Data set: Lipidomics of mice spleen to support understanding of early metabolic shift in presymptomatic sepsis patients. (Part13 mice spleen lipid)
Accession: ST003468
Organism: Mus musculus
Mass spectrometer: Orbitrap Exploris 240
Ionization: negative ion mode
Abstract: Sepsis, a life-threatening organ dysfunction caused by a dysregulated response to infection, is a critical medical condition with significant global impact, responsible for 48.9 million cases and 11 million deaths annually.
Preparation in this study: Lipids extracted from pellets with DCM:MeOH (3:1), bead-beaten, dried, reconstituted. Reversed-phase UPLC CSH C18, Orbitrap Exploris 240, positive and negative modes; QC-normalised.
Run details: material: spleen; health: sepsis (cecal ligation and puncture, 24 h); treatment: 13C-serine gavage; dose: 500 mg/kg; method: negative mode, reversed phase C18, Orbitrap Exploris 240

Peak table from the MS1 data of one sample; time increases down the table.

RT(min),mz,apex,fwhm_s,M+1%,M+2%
7.52,959.058,1.5e5,4,92,-
7.52,919.208,1.1e5,4,81,-
7.53,892.172,4.8e5,6,-,-
7.53,962.082,3.7e5,8,75,82
7.53,952.051,3.6e5,5,60,66
7.53,203.074,2.5e5,12,-,-
7.53,918.481,2.2e5,9,-,-
7.53,904.537,2.2e5,6,-,-
7.53,930.112,1.8e5,6,-,-
7.53,988.550,1.8e5,8,-,-
7.53,977.131,1.3e5,5,-,-
7.53,803.104,1.2e5,6,-,-
7.53,881.153,1.1e5,6,-,-
7.54,920.562,6.5e5,10,54,-
7.54,859.185,4.7e5,7,78,95
7.54,931.153,4.6e5,7,56,-
7.54,832.510,4.5e5,9,55,-
7.54,952.178,3.2e5,6,38,-
7.54,744.052,2.7e5,6,-,-
7.54,854.134,2.7e5,6,-,-
7.54,855.133,2.6e5,6,73,40
7.54,655.068,2.3e5,4,-,-
7.54,744.069,2.1e5,5,-,-
7.54,900.499,1.5e5,8,-,-
7.54,858.187,1.3e5,6,-,-
7.54,882.152,1.2e5,5,-,-
7.54,206.966,1.2e5,5,-,-
7.54,869.564,1.1e5,10,-,-
7.55,203.087,6.7e5,13,-,-
7.55,648.481,6.2e5,7,47,-
7.55,954.123,4.3e5,7,73,50
7.55,982.534,3.4e5,10,-,-
7.55,570.466,3.2e5,7,-,-
7.55,671.100,3.1e5,7,62,48
7.55,895.486,3.1e5,7,-,-
7.55,744.210,2.4e5,4,-,-
7.55,597.485,2.3e5,7,-,-
7.55,937.105,2.3e5,8,65,-
7.55,955.052,2.0e5,6,-,-
7.55,918.206,1.8e5,6,-,-
7.55,201.071,1.7e5,8,-,-
7.55,787.531,1.6e5,7,-,-
7.55,889.158,1.4e5,5,-,-
7.55,811.483,1.4e5,8,-,-
7.56,893.157,7.3e5,8,86,78
7.56,653.087,3.6e5,7,64,-
7.56,953.122,3.5e5,8,-,-
7.56,734.534,3.0e5,8,50,59
7.56,962.469,2.5e5,7,-,-
7.56,880.153,2.4e5,7,-,-
7.56,955.452,2.0e5,5,-,-
7.56,1050.520,1.9e5,10,50,-
7.56,494.245,1.8e5,26,-,-
7.56,986.468,1.3e5,9,-,-
7.56,669.383,1.1e5,5,-,-
7.57,804.105,1.6e5,6,52,-
7.57,922.569,1.4e5,8,-,-
7.57,761.553,1.2e5,8,-,-
7.59,894.482,3.4e5,8,-,-
7.60,685.151,3.6e5,8,60,53
7.60,806.572,2.3e5,9,-,-
7.60,878.124,1.6e5,5,-,-
7.61,968.174,1.7e5,7,71,-
7.62,794.531,3.3e5,10,-,-
7.62,967.174,1.3e5,7,-,-
7.62,879.213,1.3e5,5,-,-
7.62,994.491,1.3e5,11,-,-
7.63,819.550,3.2e5,11,64,-
7.63,879.122,1.9e5,5,-,-
7.63,924.494,1.2e5,16,-,-
7.64,938.534,5.2e5,10,65,16
7.64,922.494,2.0e5,11,-,-
7.64,1130.463,1.5e5,10,-,-
7.64,742.540,1.5e5,9,-,-
7.64,373.045,1.3e5,8,-,-
7.64,1017.487,1.2e5,9,60,-
7.64,447.082,1.1e5,6,-,-
7.65,593.122,9.2e5,8,60,-
7.65,757.191,7.2e5,7,-,-
7.65,829.193,5.9e5,7,-,-
7.65,758.191,5.6e5,7,61,28
7.65,505.051,5.3e5,7,54,29
7.65,854.522,4.4e5,8,43,-
7.65,445.084,4.1e5,8,-,-
7.65,860.518,3.6e5,10,42,29
7.65,886.520,2.6e5,10,79,-
7.65,1068.493,2.6e5,13,51,-
7.65,446.085,2.2e5,6,-,-
7.65,916.540,2.0e5,11,65,40
7.65,1006.522,1.5e5,10,-,-
7.65,761.189,1.2e5,4,-,-
7.65,949.501,1.2e5,8,-,-
7.66,792.531,7.8e5,10,54,-
7.66,830.194,5.4e5,6,70,34
7.66,834.566,3.9e5,7,71,-
7.66,993.487,1.9e5,12,-,-
7.66,1007.535,1.7e5,11,-,-
7.66,858.526,1.6e5,6,-,-
7.66,795.532,1.6e5,8,-,-
7.66,239.903,1.6e5,10,-,-
7.66,828.196,1.5e5,6,-,-
7.66,984.531,1.4e5,10,-,-
7.66,1061.474,1.4e5,10,-,-
7.66,857.116,1.2e5,5,-,-
7.67,1000.505,6.3e5,10,53,17
7.67,641.106,3.2e5,7,56,49
7.67,900.120,2.9e5,6,63,-
7.67,1062.477,2.4e5,11,76,-
7.67,847.086,1.9e5,7,72,81
7.67,916.165,1.7e5,6,79,58
7.67,938.473,1.4e5,8,-,-
7.67,208.977,1.1e5,12,-,-
7.68,952.096,4.3e5,6,84,54
7.68,954.507,1.9e5,10,51,-
7.68,942.067,1.7e5,7,94,103
7.69,820.187,7.4e5,8,71,69
7.69,884.053,4.8e5,7,69,49
7.69,990.480,1.6e5,8,-,-
7.69,1016.478,1.3e5,8,-,-
7.69,928.506,1.2e5,11,-,-
7.69,890.089,1.2e5,7,82,-
7.70,882.055,3.9e5,6,81,-
7.74,341.049,3.1e5,21,-,-
7.75,688.492,2.2e5,8,48,21
7.76,261.892,2.4e5,18,-,-
7.76,204.974,1.5e5,38,-,-
7.76,231.918,1.2e5,18,-,-
7.77,263.889,1.6e5,16,-,-
7.77,708.497,1.5e5,7,48,-
7.77,209.834,1.2e5,18,-,-
7.78,219.845,7.4e5,17,-,-
7.78,205.840,3.1e5,17,-,-
7.78,257.819,1.6e5,15,-,-
7.79,221.842,4.6e5,17,-,-
7.79,207.837,3.2e5,18,-,-
7.80,255.822,1.7e5,16,-,-
7.80,844.032,1.1e5,5,52,54
7.81,852.063,4.4e5,6,67,99
7.81,215.868,3.0e5,18,-,-
7.81,856.059,2.3e5,6,52,24
7.82,862.092,5.8e5,7,77,95
7.82,761.581,1.2e5,9,57,-
7.84,947.181,4.6e5,12,-,-
7.84,502.138,3.1e5,17,31,-
7.84,872.119,2.3e5,7,65,49
7.84,607.328,1.5e5,22,-,-
7.85,950.180,1.8e5,10,49,-
7.85,1009.145,1.8e5,10,70,51
7.85,817.159,1.7e5,8,79,-
7.85,1008.148,1.6e5,12,-,-
7.85,931.134,1.5e5,7,-,-
7.85,815.175,1.4e5,8,68,-
7.85,896.189,1.4e5,9,81,87
7.86,869.165,6.0e5,8,81,97
7.86,567.088,4.7e5,7,57,36
7.86,521.082,3.9e5,7,42,-
7.86,814.539,3.2e5,9,-,-
7.86,896.152,3.1e5,8,-,-
7.86,808.508,2.8e5,9,48,-
7.86,494.106,2.3e5,14,-,-
7.87,897.566,3.3e5,12,36,-
7.87,964.549,1.6e5,14,60,-
7.87,932.099,1.2e5,8,92,82
7.88,833.189,8.8e5,7,72,60
7.88,949.181,3.2e5,11,-,-
7.88,229.874,2.3e5,21,-,-
7.88,863.162,2.1e5,7,81,65
7.88,959.536,1.9e5,12,39,-
7.88,939.161,1.4e5,8,86,68
7.88,929.131,1.2e5,8,79,-
7.88,998.423,1.2e5,9,76,-
7.89,893.155,9.2e5,7,84,80
7.89,879.193,7.4e5,7,74,65
7.89,803.105,4.4e5,7,82,63
7.89,1007.149,2.3e5,22,-,-
7.89,512.166,2.0e5,18,32,-
7.89,815.542,1.8e5,9,28,-
7.89,796.466,1.5e5,10,44,35
7.89,897.150,1.4e5,6,-,-
7.89,819.157,1.4e5,8,56,-
7.89,523.081,1.4e5,6,31,-
7.89,308.908,1.4e5,20,-,-
7.89,271.921,1.4e5,18,-,-
7.89,880.537,1.1e5,12,51,31
7.90,806.495,8.0e5,9,48,-
7.90,896.562,6.5e5,11,-,-
7.90,868.465,5.3e5,9,51,-
7.90,773.533,3.2e5,11,45,17
7.90,936.452,2.7e5,9,57,-
7.90,818.547,2.3e5,10,-,-
7.90,492.109,2.3e5,14,-,-
7.90,1026.520,2.3e5,12,51,-
7.90,836.475,1.4e5,9,-,-
7.90,772.528,1.1e5,13,-,-
7.91,958.533,3.5e5,11,-,-
7.91,217.866,2.3e5,20,-,-
7.91,874.482,2.1e5,10,63,-
7.91,504.135,2.0e5,16,28,-
7.91,1004.440,1.3e5,9,42,-
7.96,764.544,8.4e5,5,40,12
7.98,1039.128,2.1e5,14,-,-
7.99,1054.157,4.6e5,15,-,-
7.99,746.513,1.7e5,9,-,-
7.99,1081.112,1.7e5,5,-,-
7.99,1134.149,1.4e5,7,-,-
8.00,1090.105,4.7e5,13,93,-
8.00,1029.098,1.7e5,13,-,-
8.01,1092.104,5.8e5,14,-,-
8.01,1028.194,1.6e5,12,-,-
8.01,1119.137,1.1e5,5,-,-
8.01,1104.132,1.1e5,7,-,-
8.01,248.900,1.1e5,13,-,-
8.02,242.943,3.6e5,65,-,-
8.02,1066.067,2.7e5,12,86,-
8.02,310.931,1.5e5,16,-,-
8.03,1068.064,5.9e5,11,-,-
8.03,790.538,4.7e5,9,40,-
8.03,998.122,3.1e5,7,-,-
8.03,996.198,2.5e5,11,64,-
8.03,1055.154,2.2e5,18,-,-
8.03,1089.183,2.2e5,10,90,72
8.03,1074.179,1.8e5,12,61,-
8.03,993.201,1.7e5,12,-,-
8.03,931.223,1.6e5,7,-,-
8.03,1012.232,1.4e5,6,77,-
8.03,1058.101,1.4e5,10,-,-
8.04,836.581,8.5e5,9,56,18
8.04,225.025,6.4e5,8,-,-
8.04,1037.088,4.9e5,12,-,-
8.04,1063.229,3.9e5,9,-,-
8.04,995.123,3.2e5,9,92,99
8.04,1066.211,2.5e5,11,74,53
8.04,1071.065,2.4e5,11,-,-
8.04,508.876,1.7e5,12,-,-
8.04,729.177,1.7e5,11,-,-
8.04,1080.112,1.6e5,12,-,-
8.04,1063.126,1.5e5,12,-,-
8.04,434.872,1.4e5,16,-,-
8.04,294.885,1.3e5,9,-,-
8.04,988.150,1.3e5,7,-,-
8.04,933.223,1.2e5,5,-,-
8.05,224.027,8.2e5,7,14,-
8.05,952.283,4.4e5,3,-,-
8.05,741.160,4.2e5,8,66,-
8.05,1072.179,3.7e5,12,-,-
8.05,1055.092,3.5e5,11,-,-
8.05,976.231,3.2e5,8,-,-
8.05,953.130,2.9e5,4,-,-
8.05,1028.097,2.5e5,12,-,-
8.05,1036.155,2.2e5,8,-,-
8.05,987.211,2.0e5,8,78,-
8.05,372.901,2.0e5,12,-,-
8.05,1064.125,1.8e5,11,105,-
8.05,955.126,1.7e5,18,94,-
8.05,867.186,1.6e5,12,-,-
8.05,502.859,1.5e5,11,-,-
8.05,730.178,1.4e5,7,69,-
8.05,1110.108,1.2e5,9,-,-
8.05,1108.109,1.2e5,11,-,-
8.05,1048.165,1.2e5,6,-,-
8.05,317.072,1.1e5,5,-,-
8.06,304.914,7.4e5,75,-,-
8.06,579.070,4.6e5,7,-,-
8.06,1069.064,3.7e5,11,-,-
8.06,440.888,2.4e5,10,-,-
8.06,1034.156,1.8e5,11,99,-
8.06,953.108,1.7e5,4,-,-
8.08,669.119,4.7e5,8,52,35
8.08,1065.216,4.3e5,11,-,-
8.08,1064.227,3.5e5,10,-,-
8.08,1047.117,3.1e5,14,-,-
8.08,580.071,3.0e5,8,-,-
8.08,959.227,2.4e5,9,-,-
8.08,1072.063,2.1e5,8,-,-
8.08,1079.112,2.0e5,13,-,-
8.08,1076.106,2.0e5,11,77,71
8.08,787.164,1.9e5,6,-,-
8.08,999.121,1.7e5,7,-,-
8.08,868.185,1.6e5,7,-,-
8.08,1075.107,1.3e5,7,-,-
8.09,203.087,6.2e5,16,-,-
8.09,507.121,5.6e5,8,46,-
8.09,1093.103,4.1e5,14,72,44
8.09,1070.063,4.1e5,11,-,-
8.09,288.936,3.7e5,9,-,-
8.09,995.198,3.1e5,11,-,-
8.09,1056.096,2.6e5,12,78,-
8.09,985.213,2.2e5,8,-,-
8.09,581.068,2.0e5,8,-,-
8.09,378.918,1.6e5,9,-,-
8.09,242.056,1.1e5,5,-,-
8.10,1071.178,3.5e5,11,-,-
8.10,1005.151,2.4e5,8,93,-
8.10,994.201,1.6e5,11,-,-
8.10,982.227,1.2e5,9,-,-
8.11,832.510,6.6e5,10,50,-
8.11,1073.179,3.6e5,9,-,-
8.11,1100.133,3.1e5,14,87,83
8.11,203.074,2.4e5,16,-,-
8.11,840.575,1.5e5,8,-,-
8.11,963.472,1.5e5,15,-,-
8.11,862.490,1.4e5,5,-,-
8.11,1030.161,1.2e5,7,-,-
8.12,887.565,7.9e5,7,61,21
8.12,894.481,4.1e5,11,60,-
8.12,1109.109,1.5e5,11,-,-
8.12,1086.131,1.5e5,4,-,-
8.12,1030.456,1.4e5,4,-,-
8.13,900.497,1.8e5,10,69,-
8.13,1048.160,1.5e5,5,73,-
8.13,822.480,1.3e5,14,-,-
8.14,1038.130,2.1e5,15,-,-
8.14,966.102,1.8e5,16,84,-
8.14,655.087,1.7e5,6,-,-
8.15,962.468,2.5e5,12,-,-
8.15,787.576,2.1e5,7,55,-
8.15,736.548,1.6e5,10,-,-
8.15,1024.438,1.5e5,6,-,-
8.15,976.131,1.4e5,16,-,-
8.16,860.185,3.1e5,9,-,-
8.16,901.179,2.1e5,9,84,-
8.16,995.548,1.8e5,10,-,-
8.16,201.071,1.8e5,12,-,-
8.16,834.519,1.5e5,12,-,-
8.16,933.578,1.5e5,9,-,-
8.17,865.592,5.6e5,9,42,-
8.17,927.562,3.1e5,9,72,-
8.17,653.088,3.0e5,8,54,-
8.17,744.052,2.6e5,8,72,-
8.17,744.227,2.6e5,8,-,-
8.17,968.094,2.0e5,8,81,69
8.17,672.100,1.7e5,6,-,-
8.17,594.123,1.5e5,15,55,-
8.17,931.111,1.5e5,7,-,-
8.17,879.593,1.1e5,6,-,-
8.18,796.598,4.3e5,8,-,-
8.18,983.088,2.7e5,5,-,-
8.18,960.054,2.6e5,9,81,44
8.18,811.126,1.9e5,5,50,62
8.18,744.069,1.6e5,6,-,-
8.18,864.601,1.3e5,11,-,-
8.20,892.172,4.3e5,9,76,-
8.20,920.082,2.0e5,5,64,-
8.20,982.088,1.9e5,8,-,-
8.20,673.097,1.3e5,7,-,-
8.20,958.532,1.3e5,10,-,-
8.21,930.112,2.6e5,7,-,-
8.21,958.057,1.8e5,8,89,-
8.21,791.566,1.2e5,5,-,-
8.22,862.596,9.6e5,9,50,-
8.22,859.185,3.5e5,8,-,-
8.22,861.183,3.2e5,10,54,-
8.22,671.100,2.4e5,8,-,-
8.22,918.206,1.3e5,8,86,84
8.22,922.577,1.2e5,7,-,-
8.22,831.586,1.2e5,8,-,-
8.23,984.088,1.5e5,8,-,-
8.24,782.495,3.3e5,8,32,-
8.24,897.565,1.6e5,11,-,-
8.24,954.130,1.3e5,6,-,-
8.25,879.194,5.2e5,8,78,59
8.25,790.558,2.7e5,8,-,-
8.25,791.544,2.0e5,8,-,-
8.25,1147.094,1.5e5,7,46,-
8.26,1055.043,1.2e5,5,-,-
8.27,671.138,2.7e5,8,-,-
8.27,844.473,2.4e5,14,49,-
8.27,816.507,1.8e5,9,-,-
8.27,1085.127,1.8e5,9,-,-
8.28,820.187,2.5e5,9,-,-
8.28,757.190,2.2e5,7,66,57
8.28,878.550,1.2e5,8,-,-
8.29,902.113,4.0e5,8,-,-
8.29,892.085,3.1e5,10,81,91
8.29,1133.136,1.2e5,9,68,-
8.29,892.441,1.2e5,10,67,46
8.30,636.278,3.6e5,7,27,-
8.30,882.487,3.2e5,9,58,22
8.30,595.099,3.1e5,7,-,-
8.30,596.101,2.0e5,7,61,29
8.30,866.457,1.7e5,9,43,-
8.30,421.226,1.5e5,23,-,-
8.30,607.328,1.4e5,113,-,-
8.30,491.359,1.4e5,13,37,-
8.30,831.485,1.3e5,9,51,-
8.30,908.486,1.3e5,7,60,-
8.31,876.469,7.8e5,8,52,16
8.31,944.457,4.6e5,9,50,15
8.31,793.169,3.7e5,7,64,92
8.31,1086.128,1.9e5,9,102,69
8.31,1074.417,1.7e5,9,35,-
8.31,1012.445,1.6e5,9,64,-
8.31,821.187,1.6e5,9,-,-
8.31,822.185,1.5e5,8,58,-
8.31,877.119,1.4e5,8,-,-
8.31,967.172,1.2e5,7,66,-
8.31,860.492,1.1e5,8,79,-
8.33,903.108,2.2e5,7,84,32
8.33,804.470,2.1e5,9,45,41
8.33,445.084,1.7e5,9,-,-
